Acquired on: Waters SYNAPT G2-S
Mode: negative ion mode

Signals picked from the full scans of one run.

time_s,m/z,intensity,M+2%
486,569.307,5.1e3,-
488,269.131,3.2e4,2
488,802.556,2.6e4,-
488,830.587,7.6e3,-
488,850.556,6.4e3,-
489,391.284,1.1e4,-
489,459.272,4.2e3,-
490,911.496,1.4e4,-
491,405.263,2.6e5,-
491,473.250,9.2e4,-
491,451.269,7.8e4,-
491,541.237,1.2e4,-
491,833.514,8.4e3,-
491,795.450,7.8e3,-
491,609.224,5.8e3,-
491,854.587,4.5e3,-
491,463.221,4.3e3,-
492,517.315,1.7e4,-
492,376.175,1.6e4,-
492,824.541,4.0e3,-
493,209.155,8.9e4,-
493,321.131,3.1e4,-
493,253.144,1.4e4,-
493,631.346,9.2e3,-
494,475.266,8.6e4,4
494,543.253,1.5e4,10
494,611.240,4.8e3,-
497,411.304,6.3e5,3
497,819.589,1.5e5,-
497,841.570,1.4e5,11
498,407.279,4.0e6,3
498,837.546,5.0e5,11
498,815.564,4.9e5,11
498,507.204,8.3e4,-
498,1164.835,1.9e4,45
498,443.256,1.4e4,33
498,453.284,1.2e4,-
498,547.196,9.9e3,9
498,465.237,8.6e3,40
498,345.279,6.9e3,20
498,1192.864,5.8e3,33
498,343.263,5.6e3,-
498,492.256,4.2e3,-
499,617.271,1.6e4,-
499,905.532,9.7e3,20
500,293.086,1.5e4,-
501,371.207,2.5e4,-
501,261.114,5.0e3,-
503,395.309,9.9e5,3
503,463.296,1.2e5,5
503,391.284,8.6e4,3
503,813.606,7.5e4,11
503,441.315,6.8e4,-
503,791.624,6.3e4,-
503,459.271,1.3e4,-
503,1152.866,1.2e4,51
503,531.284,1.1e4,-
503,881.594,1.0e4,-
503,453.267,7.6e3,30
503,535.226,7.3e3,-
503,394.302,5.5e3,-
503,599.271,4.3e3,-
507,1067.538,6.3e3,21
507,315.196,5.6e3,-
507,401.193,4.9e3,-
509,267.113,1.0e4,-
510,499.305,3.3e4,7
510,567.292,4.7e3,-
511,631.346,8.2e3,9
511,333.207,5.4e3,-
516,595.287,4.7e4,7
518,265.148,2.9e5,3
518,619.287,2.6e5,5
518,643.287,9.5e3,-
518,687.273,8.8e3,-
518,333.135,7.3e3,-
519,408.220,7.8e3,-
519,391.284,6.0e3,-
521,374.244,3.7e4,-
521,629.331,1.5e4,-
521,395.309,6.3e3,-
522,389.269,6.8e3,-
523,297.153,5.7e4,5
524,595.287,1.9e4,-
525,360.221,4.4e3,-
527,321.210,6.6e3,-
529,116.929,1.0e4,-
529,830.492,5.8e3,-
529,241.072,5.1e3,-
530,851.560,8.6e3,-
531,621.302,2.8e4,7
532,555.271,1.1e5,5
532,385.222,1.6e4,-
532,623.259,4.8e3,-
533,507.271,3.2e4,5
534,309.174,1.5e4,-
534,531.271,5.5e3,-
534,417.101,4.0e3,-
536,345.171,1.7e4,7
536,577.356,1.3e4,16
536,1034.740,6.5e3,-
537,277.184,1.2e6,4
537,762.505,8.5e4,-
537,386.236,7.8e4,6
537,788.520,3.7e4,-
537,434.236,1.5e4,-
537,854.587,1.3e4,-
538,410.236,2.7e4,-
538,313.238,1.1e4,-
538,279.163,9.5e3,-
538,878.586,4.0e3,-
540,568.266,2.2e4,-
540,520.266,2.2e4,-
540,639.275,5.5e3,-
541,571.287,2.3e5,4
541,725.349,2.0e4,11
541,544.267,1.4e4,5
542,353.200,9.4e3,-
542,275.168,7.9e3,7
543,655.307,7.5e3,-
544,311.168,1.5e5,4
546,852.568,5.7e3,-
547,520.266,1.1e4,-
547,397.225,6.9e3,-
548,669.323,3.4e4,9
548,687.333,5.1e3,11
549,395.309,6.2e5,3
549,441.315,3.9e4,-
549,463.297,3.7e4,7
549,1152.866,2.3e4,46
549,391.284,1.4e4,-
549,751.364,1.2e4,-
549,629.331,5.9e3,-
549,524.277,5.6e3,-
551,597.302,2.7e4,-
551,474.261,4.3e3,-
552,498.261,4.1e4,-
553,830.587,2.3e4,-
553,412.251,4.9e3,-
553,779.359,4.3e3,-
554,362.236,4.0e4,5
554,279.195,2.4e4,-
554,586.312,1.4e4,-
554,248.080,9.5e3,-
554,347.183,7.7e3,-
554,526.292,6.8e3,-
554,723.333,5.7e3,-
556,793.375,4.7e3,-
557,395.309,1.0e6,3
557,421.225,1.4e5,6
557,463.296,3.1e4,7
557,1152.865,2.6e4,43
557,394.303,2.0e4,-
557,695.338,1.9e4,-
557,391.284,1.5e4,-
557,874.486,8.0e3,-
557,546.282,7.3e3,-
557,695.481,7.3e3,-
557,535.226,7.2e3,-
557,570.281,5.6e3,-
557,737.349,5.0e3,-
557,839.520,4.5e3,-
558,483.271,6.5e4,4
558,474.260,8.1e3,-
558,827.415,5.5e3,-
558,452.276,4.8e3,-
559,498.261,3.7e4,-
559,509.287,2.4e4,5
560,293.179,3.2e4,4
560,450.261,5.9e3,-
562,586.310,8.7e3,-
562,843.410,4.5e3,19
562,526.291,4.5e3,-
563,850.556,1.7e4,-
563,359.187,8.9e3,-
563,585.302,8.6e3,-
563,538.313,5.5e3,-
563,1048.756,4.8e3,47
564,291.199,3.9e5,3
564,388.252,2.1e4,-
565,825.400,6.1e3,-
567,325.184,1.1e5,5
567,771.390,6.0e3,11
567,776.541,4.4e3,-
568,496.266,6.2e3,-
568,721.353,4.5e3,-
568,875.489,4.5e3,-
569,450.261,2.0e4,-
569,281.211,4.7e3,-
570,522.282,1.7e4,-
570,475.261,4.2e3,20
571,538.314,1.5e4,11
571,478.292,9.4e3,-
575,524.277,3.3e5,4
575,624.202,1.7e4,-
575,592.264,1.2e4,-
575,327.232,9.7e3,-
575,337.205,5.8e3,-
576,271.228,4.3e3,-
577,500.277,4.2e5,3
